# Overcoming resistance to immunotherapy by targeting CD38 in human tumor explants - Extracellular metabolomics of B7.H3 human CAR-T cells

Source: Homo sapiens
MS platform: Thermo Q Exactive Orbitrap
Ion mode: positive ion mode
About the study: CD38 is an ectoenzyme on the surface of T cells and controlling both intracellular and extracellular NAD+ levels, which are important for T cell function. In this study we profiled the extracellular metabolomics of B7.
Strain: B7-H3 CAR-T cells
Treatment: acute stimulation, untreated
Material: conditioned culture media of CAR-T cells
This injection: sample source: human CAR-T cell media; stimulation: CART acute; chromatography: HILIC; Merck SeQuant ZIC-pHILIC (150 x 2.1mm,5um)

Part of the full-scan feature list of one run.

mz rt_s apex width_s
118.067 312 7.5e5 13
178.072 312 7.3e5 17
137.088 312 6.5e5 7
261.040 312 5.7e5 16
160.061 312 5.5e5 22
87.063 312 5.4e5 18
100.044 312 5.0e5 17
511.138 312 4.8e5 16
124.057 312 4.6e5 17
152.047 312 4.4e5 30
513.159 312 4.1e5 15
112.051 313 3.5e6 16
142.067 313 2.1e6 17
123.081 313 1.4e6 13
308.155 313 1.2e6 17
214.144 313 8.0e5 8
240.109 313 7.6e5 13
168.063 313 7.6e5 14
145.048 313 5.1e5 15
139.087 313 4.9e5 13
99.055 313 4.3e5 20
209.118 314 3.5e6 17
137.051 314 2.3e6 13
127.056 314 1.6e6 18
273.084 314 1.4e6 13
409.185 314 1.4e6 16
315.103 314 1.1e6 13
283.122 314 5.0e5 22
137.037 314 4.9e5 15
186.160 314 4.4e5 53
74.097 314 4.2e5 33
330.081 314 4.1e5 11
124.087 316 3.5e6 7
73.076 316 3.0e6 5
98.071 316 2.9e6 6
140.082 316 2.5e6 6
157.067 316 2.4e6 16
154.098 316 2.2e6 9
101.071 316 2.1e6 6
110.071 316 1.8e6 6
151.098 316 1.8e6 6
122.071 316 1.8e6 6
139.098 316 1.7e6 17
127.087 316 1.7e6 11
179.093 316 1.6e6 9
117.066 316 1.5e6 5
136.087 316 1.5e6 5
170.093 316 1.5e6 5
156.077 316 1.5e6 8
163.098 316 1.3e6 9
152.082 316 1.2e6 7
113.071 316 1.2e6 7
97.076 316 1.2e6 8
203.103 316 1.2e6 22
115.087 316 1.1e6 6
200.055 316 1.1e6 18
169.097 316 1.0e6 28
128.082 316 9.7e5 6
167.093 316 9.7e5 6
125.082 316 9.4e5 7
242.114 316 9.2e5 21
158.093 316 9.1e5 14
109.076 316 9.1e5 18
149.082 316 8.9e5 7
217.119 316 8.8e5 7
165.114 316 8.5e5 3
150.103 316 8.5e5 6
142.098 316 8.1e5 8
168.113 316 8.0e5 9
123.067 316 7.9e5 5
119.035 316 7.8e5 17
151.087 316 7.7e5 15
184.108 316 7.7e5 6
209.104 316 7.2e5 5
194.092 316 7.0e5 15
186.088 316 6.7e5 5
195.088 316 6.7e5 10
206.103 316 6.3e5 6
116.071 316 6.3e5 14
168.077 316 6.1e5 9
175.097 316 6.1e5 15
89.071 316 6.0e5 10
231.044 316 6.0e5 15
314.107 316 6.0e5 15
218.103 316 6.0e5 14
157.097 316 5.9e5 20
132.066 316 5.5e5 23
182.093 316 5.3e5 8
200.103 316 5.2e5 18
124.040 316 5.1e5 31
172.108 316 5.0e5 13
202.180 316 4.9e5 31
189.087 316 4.9e5 15
256.101 316 4.9e5 21
282.118 316 4.9e5 18
283.140 316 4.8e5 16
188.092 316 4.5e5 17
208.108 316 4.5e5 15
280.139 316 4.3e5 25
173.082 316 4.2e5 10
